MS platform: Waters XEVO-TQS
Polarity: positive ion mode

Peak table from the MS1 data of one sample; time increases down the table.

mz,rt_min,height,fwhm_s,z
401.740,13.19,5.4e6,26,-
345.721,13.19,5.2e6,60,-
347.674,13.19,4.6e6,24,-
488.630,13.22,1.2e7,40,-
90.797,13.22,8.8e6,82,-
91.175,13.22,8.5e6,78,-
347.989,13.22,5.5e6,58,-
241.238,13.22,5.2e6,36,-
335.513,13.22,5.2e6,60,-
306.336,13.25,8.5e6,82,-
346.414,13.25,8.1e6,68,-
306.147,13.25,7.8e6,108,-
306.210,13.25,6.9e6,102,-
374.266,13.25,6.5e6,52,-
430.410,13.25,6.5e6,54,-
430.473,13.25,5.5e6,48,-
347.800,13.25,5.4e6,50,-
241.112,13.25,5.0e6,40,-
359.521,13.25,4.7e6,24,-
241.301,13.25,4.7e6,32,-
363.365,13.25,4.4e6,40,-
368.343,13.25,4.3e6,14,-
303.690,13.29,1.2e8,80,-
304.635,13.29,8.6e7,74,-
305.454,13.29,4.6e7,78,-
346.477,13.29,8.6e6,78,-
346.288,13.29,8.0e6,70,-
346.036,13.29,7.4e6,68,-
306.273,13.29,7.1e6,98,-
90.671,13.29,6.5e6,72,-
335.324,13.29,6.3e6,58,-
429.843,13.29,6.0e6,32,-
430.032,13.29,6.0e6,72,-
306.525,13.29,5.8e6,70,-
346.603,13.29,5.3e6,58,-
267.643,13.29,5.0e6,28,-
333.685,13.32,1.3e8,76,2
334.315,13.32,6.0e7,70,-
333.937,13.32,5.6e7,68,-
334.504,13.32,5.0e7,70,-
